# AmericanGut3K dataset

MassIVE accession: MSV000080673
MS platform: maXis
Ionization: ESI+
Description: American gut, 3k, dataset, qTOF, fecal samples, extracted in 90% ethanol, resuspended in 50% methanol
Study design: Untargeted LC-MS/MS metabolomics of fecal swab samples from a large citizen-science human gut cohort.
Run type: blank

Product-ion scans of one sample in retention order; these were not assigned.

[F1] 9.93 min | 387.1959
m/e,Intensity
80.946,0.26
90.976,0.14
184.886,0.16
211.062,0.16
216.928,0.38
218.921,0.22
218.999,0.12
241.159,0.10
243.052,0.17
250.918,0.15
263.964,0.12
272.086,0.15
274.124,0.10
282.272,0.27
284.154,0.12
294.960,0.14
317.207,0.16
320.956,0.11
341.191,0.27
371.222,0.11
385.255,1.00
385.290,0.20

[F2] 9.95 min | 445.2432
m/e,Intensity
80.947,0.17
90.978,0.15
101.101,0.10
121.063,0.08
140.973,0.08
199.069,0.18
200.094,0.12
208.890,0.08
218.921,0.17
236.981,0.10
251.182,0.08
260.945,0.08
299.161,0.21
301.173,0.09
304.192,0.08
371.225,0.22
399.251,0.33
400.255,0.11
428.997,0.09
442.345,0.08
443.331,0.40
445.241,1.00

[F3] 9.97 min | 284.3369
m/e,Intensity
80.949,1.00
111.121,0.23
148.933,0.20
148.985,0.20
195.898,0.17
198.997,0.18
216.921,0.92
218.053,0.12
218.914,0.16
260.945,0.17
267.197,0.22
274.814,0.19
282.284,0.15

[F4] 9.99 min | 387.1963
m/e,Intensity
80.947,0.05
109.105,0.06
112.961,0.05
133.084,0.06
134.017,0.04
146.968,0.05
149.138,0.04
154.185,0.08
159.975,0.07
165.126,0.04
213.008,0.05
216.921,0.06
270.111,0.05
298.135,0.05
316.982,0.05
318.993,0.06
340.961,0.06
341.192,0.09
351.116,0.05
366.972,0.05
385.253,0.18
387.200,1.00

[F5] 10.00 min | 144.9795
m/e,Intensity
121.966,1.00
123.965,0.07
131.962,0.49
144.981,0.29

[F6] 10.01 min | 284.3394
m/e,Intensity
80.948,1.00
81.074,0.24
82.943,0.13
90.976,0.45
98.918,0.11
123.117,0.16
132.989,0.19
148.945,0.21
198.023,0.25
216.920,0.26
218.920,0.12
239.131,0.16
241.274,0.12
242.284,0.21

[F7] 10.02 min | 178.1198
m/e,Intensity
91.055,0.06
96.082,0.07
119.047,0.10
161.091,0.04
169.876,0.06
178.123,1.00

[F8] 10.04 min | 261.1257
m/e,Intensity
123.088,0.57
159.997,0.37
175.112,0.54
243.122,0.43
259.293,1.00

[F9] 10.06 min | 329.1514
m/e,Intensity
90.977,1.00
121.063,0.17
124.085,0.25
135.001,0.16
158.967,0.43
160.967,0.17
162.994,0.18
177.123,0.20
186.219,0.25
207.122,0.24
231.193,0.19
242.940,0.23
271.121,0.13
282.247,0.16
283.156,0.16
285.074,0.14
286.985,0.22
326.379,0.19
327.174,0.26
327.329,0.16
327.385,0.80

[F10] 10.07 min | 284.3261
m/e,Intensity
80.948,1.00
90.975,0.16
115.962,0.15
121.064,0.25
147.001,0.28
148.982,0.24
152.112,0.23
216.922,0.79
234.909,0.21
261.901,0.23

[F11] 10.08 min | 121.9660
m/e,Intensity
110.951,0.06
121.966,1.00

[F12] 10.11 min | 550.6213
m/e,Intensity
119.003,0.06
137.107,0.05
176.064,0.05
199.132,0.05
218.919,0.10
227.833,0.05
229.144,0.05
245.035,0.06
256.254,0.07
298.346,0.11
311.922,0.05
322.962,0.05
355.197,0.06
364.037,0.09
425.282,0.05
427.063,0.05
427.853,0.06
482.951,0.06
493.171,0.05
509.407,0.06
542.626,0.07
550.630,1.00

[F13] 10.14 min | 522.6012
m/e,Intensity
85.103,0.02
89.059,0.02
90.971,0.02
124.091,0.03
146.914,0.03
158.967,0.03
197.227,0.02
216.923,0.04
226.951,0.03
245.965,0.02
257.117,0.02
268.263,0.04
271.319,0.03
278.037,0.02
354.065,0.03
391.058,0.02
409.153,0.03
448.274,0.02
520.327,0.03
520.371,0.02
520.968,0.02
522.598,1.00

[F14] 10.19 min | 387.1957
m/e,Intensity
80.946,0.06
133.089,0.05
150.936,0.05
218.922,0.10
219.001,0.05
257.085,0.08
258.923,0.09
283.259,0.05
286.928,0.05
303.032,0.04
304.980,0.08
307.191,0.05
318.993,0.05
329.057,0.06
341.200,0.09
345.159,0.05
351.264,0.06
353.206,0.05
385.124,0.05
385.257,0.25
385.287,0.25
387.198,1.00

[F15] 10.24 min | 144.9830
m/e,Intensity
121.966,1.00
131.961,0.48
144.982,0.23

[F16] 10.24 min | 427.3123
m/e,Intensity
80.948,0.64
89.061,0.47
90.975,1.00
135.004,0.29
137.054,0.24
139.872,0.32
190.898,0.51
208.895,0.28
208.920,0.36
215.198,0.24
221.077,0.32
222.971,0.24
226.946,0.54
233.094,0.29
371.158,0.61
372.974,0.26
379.313,0.24
407.186,0.31
408.352,0.30
409.339,0.31
425.196,0.56
425.811,0.29

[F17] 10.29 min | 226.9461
m/e,Intensity
90.977,1.00
117.980,0.07
145.957,0.06
158.965,0.49

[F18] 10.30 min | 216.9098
m/e,Intensity
80.948,1.00
82.948,0.11
90.976,0.27
135.067,0.10

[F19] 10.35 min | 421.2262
m/e,Intensity
90.977,0.02
141.161,0.01
146.983,0.05
164.028,0.01
192.929,0.01
195.122,0.03
197.128,0.01
203.041,0.03
216.918,0.04
221.056,0.04
223.120,0.02
236.045,0.01
265.105,0.01
286.997,0.01
321.146,0.12
322.142,0.01
361.225,0.01
377.321,0.04
405.358,0.02
418.988,0.02
419.268,0.03
421.231,1.00

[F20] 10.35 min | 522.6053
m/e,Intensity
82.947,0.32
89.066,0.29
90.975,0.46
124.087,0.60
148.037,0.30
175.146,0.33
197.203,0.44
216.922,0.59
218.916,0.52
220.954,0.30
226.943,0.49
270.315,1.00
273.193,0.36
299.152,0.32
300.980,0.37
318.993,0.41
344.792,0.31
456.823,0.41
465.224,0.41
475.796,0.34
483.998,0.31
484.021,0.45

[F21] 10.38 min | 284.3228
m/e,Intensity
80.945,0.57
90.976,0.47
215.898,0.39
216.900,0.71
216.924,1.00
217.047,0.45
243.882,0.51

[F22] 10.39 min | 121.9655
m/e,Intensity
114.606,0.05
121.965,1.00

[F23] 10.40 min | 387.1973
m/e,Intensity
80.949,0.18
84.087,0.07
135.000,0.08
158.968,0.10
184.979,0.15
191.101,0.11
200.984,0.06
219.976,0.05
224.986,0.12
250.966,0.07
267.132,0.08
284.157,0.06
313.166,0.06
317.198,0.07
322.953,0.08
327.253,0.06
329.099,0.09
341.182,0.07
371.231,0.19
385.173,0.06
385.256,0.33
387.193,1.00

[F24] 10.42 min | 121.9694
m/e,Intensity
121.063,0.05
121.967,1.00
122.078,0.09
122.095,0.41

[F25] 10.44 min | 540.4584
m/e,Intensity
87.044,0.09
113.135,0.12
214.972,0.09
268.952,0.09
274.248,0.09
282.278,1.00
283.281,0.28
299.298,0.17
300.305,0.09
323.848,0.14
332.203,0.14
400.474,0.10
470.948,0.10
474.284,0.10
475.012,0.13
498.287,0.09
520.988,0.12
537.238,0.10
537.536,0.24
537.631,0.15
538.536,0.34
538.637,0.17

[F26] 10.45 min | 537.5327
m/e,Intensity
135.002,0.11
216.925,0.05
217.041,0.05
220.925,0.06
244.849,0.08
281.295,0.06
282.158,0.06
282.279,1.00
283.280,0.28
286.990,0.05
298.969,0.10
299.306,0.17
300.126,0.05
301.315,0.05
311.300,0.13
343.846,0.06
345.004,0.06
346.948,0.05
381.350,0.05
400.270,0.09
403.058,0.08
406.257,0.07

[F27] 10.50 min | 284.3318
m/e,Intensity
80.947,0.06
85.104,0.08
90.968,0.04
214.113,0.07
216.921,0.11
218.922,0.05
225.013,0.05
226.951,0.06
238.871,0.05
242.283,0.08
244.302,0.07
267.147,0.08
281.883,0.05
284.329,1.00

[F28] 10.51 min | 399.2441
m/e,Intensity
80.946,0.06
101.096,0.32
104.994,0.05
117.068,0.04
124.999,0.04
133.078,0.05
135.003,0.05
163.943,0.06
195.031,0.05
199.072,0.91
200.071,0.05
217.078,0.06
260.987,0.04
275.201,0.05
299.160,1.00
300.165,0.12
301.117,0.07
311.286,0.05
312.305,0.08
351.169,0.05
355.196,0.10
381.028,0.06
